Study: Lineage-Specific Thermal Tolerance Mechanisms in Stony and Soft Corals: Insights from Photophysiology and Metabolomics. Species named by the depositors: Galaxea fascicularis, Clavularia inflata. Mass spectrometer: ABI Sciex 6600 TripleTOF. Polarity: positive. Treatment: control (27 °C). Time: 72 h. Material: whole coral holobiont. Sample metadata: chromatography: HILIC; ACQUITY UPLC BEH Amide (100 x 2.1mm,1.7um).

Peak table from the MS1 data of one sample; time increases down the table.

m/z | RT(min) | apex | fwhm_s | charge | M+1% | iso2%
114.091 | 5.55 | 8.0e6 | 5 | - | - | -
120.066 | 5.55 | 5.3e6 | 3 | - | - | -
234.121 | 5.55 | 3.7e6 | 4 | - | - | -
111.055 | 5.55 | 3.3e6 | 23 | - | - | -
117.066 | 5.55 | 1.6e6 | 8 | - | - | -
99.055 | 5.56 | 5.9e6 | 30 | - | - | -
212.139 | 5.56 | 5.0e6 | 5 | - | - | -
112.062 | 5.56 | 3.5e6 | 11 | - | - | -
146.075 | 5.56 | 2.9e6 | 4 | - | - | -
162.085 | 5.56 | 2.4e6 | 5 | - | - | -
172.084 | 5.56 | 2.3e6 | 5 | - | - | -
161.082 | 5.56 | 2.0e6 | 48 | - | - | -
102.066 | 5.56 | 2.0e6 | 18 | - | - | -
381.079 | 5.56 | 1.5e6 | 4 | - | - | -
244.166 | 5.56 | 1.4e6 | 5 | - | - | -
153.066 | 5.56 | 1.2e6 | 5 | - | - | -
110.060 | 5.56 | 1.1e6 | 17 | - | - | -
248.140 | 5.57 | 4.3e6 | 6 | 1 | 24 | -
205.138 | 5.57 | 2.7e6 | 19 | - | - | -
230.114 | 5.57 | 2.4e6 | 4 | - | - | -
162.069 | 5.57 | 1.5e6 | 9 | - | - | -
288.131 | 5.58 | 9.0e6 | 3 | - | - | -
118.086 | 5.58 | 6.8e6 | 6 | - | - | -
199.108 | 5.58 | 1.9e6 | 4 | - | - | -
173.082 | 5.58 | 1.8e6 | 32 | - | - | -
188.128 | 5.58 | 1.7e6 | 23 | - | - | -
123.067 | 5.58 | 1.3e6 | 23 | - | - | -
285.145 | 5.58 | 1.2e6 | 6 | - | - | -
97.040 | 5.58 | 1.1e6 | 28 | - | - | -
214.108 | 5.58 | 1.1e6 | 10 | - | - | -
178.086 | 5.58 | 1.1e6 | 3 | - | - | -
177.114 | 5.58 | 1.1e6 | 27 | - | - | -
250.095 | 5.59 | 1.4e7 | 4 | 1 | 11 | -
344.218 | 5.59 | 1.1e7 | 3 | 1 | 17 | -
83.060 | 5.59 | 8.7e6 | 11 | - | - | -
131.082 | 5.59 | 5.4e6 | 14 | - | - | -
244.142 | 5.59 | 4.1e6 | 3 | - | - | -
243.098 | 5.59 | 3.0e6 | 4 | - | - | -
113.071 | 5.59 | 2.9e6 | 25 | - | - | -
163.098 | 5.59 | 2.5e6 | 49 | - | - | -
75.789 | 5.59 | 2.4e6 | 4 | - | - | -
212.128 | 5.59 | 2.4e6 | 7 | - | - | -
186.100 | 5.59 | 1.8e6 | 3 | - | - | -
129.066 | 5.59 | 1.7e6 | 6 | - | - | -
85.051 | 5.59 | 1.3e6 | 17 | - | - | -
329.151 | 5.59 | 1.1e6 | 3 | - | - | -
139.087 | 5.59 | 1.1e6 | 34 | - | - | -
158.071 | 5.59 | 1.1e6 | 11 | - | - | -
126.077 | 5.60 | 8.2e6 | 8 | - | - | -
341.111 | 5.60 | 3.9e6 | 3 | - | - | -
145.108 | 5.60 | 1.9e6 | 5 | - | - | -
135.047 | 5.60 | 1.8e6 | 5 | - | - | -
295.154 | 5.60 | 1.7e6 | 7 | - | - | -
127.073 | 5.60 | 1.6e6 | 33 | - | - | -
172.097 | 5.60 | 1.2e6 | 5 | - | - | -
136.062 | 5.60 | 1.1e6 | 15 | - | - | -
217.154 | 5.61 | 3.0e6 | 5 | - | - | -
208.100 | 5.61 | 1.5e6 | 3 | - | - | -
187.144 | 5.61 | 1.5e6 | 5 | - | - | -
221.993 | 5.61 | 1.2e6 | 7 | - | - | -
94.930 | 5.63 | 5.5e6 | 3 | - | - | -
186.112 | 5.63 | 5.0e6 | 8 | 1 | 11 | 12
146.075 | 5.63 | 1.5e6 | 3 | - | - | -
264.134 | 5.63 | 1.5e6 | 5 | - | - | -
439.111 | 5.63 | 1.1e6 | 7 | - | - | -
627.154 | 5.64 | 1.2e7 | 3 | 1 | 26 | 9
665.267 | 5.64 | 1.1e7 | 3 | 1 | 29 | -
703.222 | 5.64 | 1.0e7 | 3 | 1 | 34 | -
679.282 | 5.64 | 8.7e6 | 3 | 1 | 32 | -
717.238 | 5.64 | 8.5e6 | 3 | 1 | 37 | -
540.219 | 5.64 | 6.9e6 | 3 | 1 | 28 | -
218.150 | 5.64 | 4.8e6 | 3 | - | - | -
102.091 | 5.64 | 4.7e6 | 9 | - | - | -
160.088 | 5.64 | 4.4e6 | 3 | - | - | -
554.235 | 5.64 | 4.4e6 | 3 | - | - | -
256.106 | 5.64 | 3.9e6 | 3 | - | - | -
587.175 | 5.64 | 3.4e6 | 2 | - | - | -
578.175 | 5.64 | 3.4e6 | 3 | - | - | -
415.171 | 5.64 | 3.2e6 | 3 | - | - | -
592.191 | 5.64 | 2.9e6 | 3 | - | - | -
549.220 | 5.64 | 2.7e6 | 4 | - | - | -
297.185 | 5.64 | 2.4e6 | 5 | - | - | -
453.127 | 5.64 | 2.4e6 | 3 | - | - | -
136.087 | 5.64 | 2.2e6 | 26 | - | - | -
828.270 | 5.64 | 2.1e6 | 3 | - | - | -
164.093 | 5.64 | 1.8e6 | 34 | - | - | -
665.109 | 5.64 | 1.8e6 | 3 | - | - | -
804.330 | 5.64 | 1.7e6 | 2 | - | - | -
201.123 | 5.64 | 1.7e6 | 3 | - | - | -
112.087 | 5.64 | 1.7e6 | 36 | - | - | -
606.224 | 5.64 | 1.5e6 | 3 | - | - | -
397.160 | 5.64 | 1.3e6 | 3 | - | - | -
177.088 | 5.64 | 1.2e6 | 22 | - | - | -
178.098 | 5.64 | 1.1e6 | 20 | - | - | -
199.098 | 5.64 | 1.1e6 | 22 | - | - | -
198.112 | 5.65 | 1.1e7 | 4 | 1 | 11 | 4
182.118 | 5.65 | 4.4e6 | 5 | - | - | -
109.076 | 5.65 | 2.4e6 | 48 | - | - | -
202.030 | 5.65 | 1.2e6 | 9 | - | - | -
200.032 | 5.66 | 1.2e7 | 11 | - | - | -
148.097 | 5.66 | 2.0e6 | 13 | - | - | -
103.050 | 5.66 | 1.3e6 | 15 | - | - | -
176.092 | 5.67 | 8.8e6 | 4 | 1 | 8 | -
171.076 | 5.67 | 7.9e6 | 17 | - | - | -
316.785 | 5.67 | 2.3e6 | 8 | - | - | -
94.930 | 5.68 | 1.3e7 | 5 | - | - | -
178.873 | 5.68 | 1.0e7 | 8 | - | - | -
289.139 | 5.68 | 8.7e6 | 4 | 1 | 14 | -
370.754 | 5.68 | 3.8e6 | 7 | - | - | -
96.928 | 5.68 | 2.1e6 | 5 | - | - | -
412.765 | 5.68 | 1.6e6 | 6 | - | - | -
157.097 | 5.68 | 1.4e6 | 4 | - | - | -
132.077 | 5.69 | 1.4e7 | 3 | - | - | -
232.110 | 5.69 | 7.3e6 | 5 | 1 | 13 | 33
314.787 | 5.69 | 5.8e6 | 7 | - | - | -
508.666 | 5.69 | 2.1e6 | 7 | - | - | -
590.612 | 5.69 | 2.0e6 | 5 | 1 | 34 | 71
251.124 | 5.69 | 1.6e6 | 3 | - | - | -
299.183 | 5.69 | 1.4e6 | 5 | - | - | -
510.664 | 5.69 | 1.4e6 | 7 | - | - | -
90.055 | 5.69 | 1.1e6 | 8 | - | - | -
550.677 | 5.69 | 1.1e6 | 7 | - | - | -
452.700 | 5.70 | 4.5e6 | 6 | - | - | -
454.698 | 5.70 | 2.2e6 | 6 | - | - | -
372.752 | 5.70 | 1.8e6 | 7 | - | - | -
215.139 | 5.70 | 1.3e6 | 5 | - | - | -
606.643 | 5.70 | 1.1e6 | 7 | - | - | -
135.047 | 5.71 | 3.1e6 | 3 | - | - | -
85.076 | 5.71 | 1.5e6 | 20 | - | - | -
338.127 | 5.71 | 1.2e6 | 5 | - | - | -
294.930 | 5.71 | 1.1e6 | 13 | - | - | -
121.089 | 5.72 | 1.2e7 | 4 | 1 | 11 | -
148.076 | 5.72 | 3.0e6 | 3 | - | - | -
244.129 | 5.72 | 3.0e6 | 5 | - | - | -
197.129 | 5.72 | 2.5e6 | 4 | - | - | -
182.058 | 5.72 | 2.0e6 | 5 | - | - | -
204.042 | 5.72 | 1.9e6 | 3 | - | - | -
210.112 | 5.72 | 1.5e6 | 5 | - | - | -
172.084 | 5.72 | 1.2e6 | 7 | - | - | -
120.081 | 5.74 | 3.2e6 | 3 | - | - | -
106.065 | 5.74 | 2.5e6 | 3 | - | - | -
347.208 | 5.75 | 1.9e6 | 7 | - | - | -
200.128 | 5.75 | 1.9e6 | 15 | - | - | -
276.155 | 5.75 | 1.6e6 | 3 | - | - | -
190.119 | 5.75 | 1.1e6 | 13 | - | - | -
184.133 | 5.76 | 3.5e6 | 5 | - | - | -
186.123 | 5.76 | 2.2e6 | 4 | - | - | -
392.906 | 5.76 | 1.3e6 | 12 | - | - | -
182.118 | 5.77 | 5.6e6 | 4 | - | - | -
226.118 | 5.77 | 3.3e6 | 4 | - | - | -
376.929 | 5.77 | 1.9e6 | 13 | - | - | -
142.086 | 5.77 | 1.8e6 | 4 | - | - | -
196.097 | 5.77 | 1.8e6 | 4 | - | - | -
298.814 | 5.77 | 1.2e6 | 5 | - | - | -
103.039 | 5.78 | 8.5e6 | 3 | - | - | -
117.055 | 5.78 | 3.8e6 | 3 | - | - | -
278.952 | 5.78 | 3.0e6 | 14 | - | - | -
160.902 | 5.78 | 2.9e6 | 16 | - | - | -
190.144 | 5.78 | 1.4e6 | 3 | - | - | -
170.058 | 5.79 | 1.4e7 | 3 | - | - | -
102.091 | 5.80 | 1.4e7 | 2 | - | - | -
179.074 | 5.80 | 3.2e6 | 3 | - | - | -
200.069 | 5.80 | 2.0e6 | 3 | - | - | -
85.029 | 5.81 | 7.5e6 | 5 | - | - | -
415.171 | 5.81 | 1.4e6 | 9 | - | - | -
163.110 | 5.82 | 1.1e7 | 4 | - | - | -
132.086 | 5.82 | 1.8e6 | 4 | - | - | -
134.060 | 5.82 | 1.6e6 | 3 | - | - | -
107.073 | 5.83 | 4.7e6 | 4 | - | - | -
233.149 | 5.85 | 1.4e7 | 3 | - | - | -
203.139 | 5.85 | 5.9e6 | 4 | - | - | -
191.074 | 5.85 | 3.5e6 | 3 | - | - | -
148.087 | 5.85 | 1.6e6 | 7 | - | - | -
174.135 | 5.86 | 3.8e6 | 5 | - | - | -
120.102 | 5.86 | 2.2e6 | 15 | - | - | -
183.077 | 5.86 | 2.0e6 | 11 | - | - | -
267.096 | 5.87 | 4.5e6 | 5 | - | - | -
155.082 | 5.87 | 3.2e6 | 5 | - | - | -
184.084 | 5.88 | 7.6e6 | 5 | - | - | -
185.092 | 5.88 | 7.2e6 | 5 | - | - | -
227.102 | 5.88 | 7.1e6 | 5 | - | - | -
209.092 | 5.88 | 5.8e6 | 4 | - | - | -
199.108 | 5.88 | 5.5e6 | 5 | - | - | -
197.092 | 5.88 | 3.9e6 | 5 | - | - | -
199.071 | 5.88 | 3.5e6 | 5 | - | - | -
200.116 | 5.88 | 2.1e6 | 5 | - | - | -
143.036 | 5.88 | 1.6e6 | 9 | - | - | -
153.067 | 5.88 | 1.3e6 | 6 | - | - | -
101.035 | 5.89 | 2.0e6 | 9 | - | - | -
197.069 | 5.89 | 2.0e6 | 3 | - | - | -
159.076 | 5.90 | 9.7e6 | 5 | - | - | -
83.060 | 5.90 | 8.5e6 | 17 | - | - | -
161.063 | 5.90 | 8.2e6 | 3 | - | - | -
137.071 | 5.90 | 2.7e6 | 5 | - | - | -
217.119 | 5.90 | 2.4e6 | 3 | - | - | -
163.086 | 5.90 | 1.7e6 | 5 | - | - | -
245.185 | 5.91 | 9.2e6 | 3 | - | - | -
160.133 | 5.91 | 4.1e6 | 3 | - | - | -
98.975 | 5.91 | 2.8e6 | 17 | - | - | -
130.098 | 5.91 | 1.7e6 | 10 | - | - | -
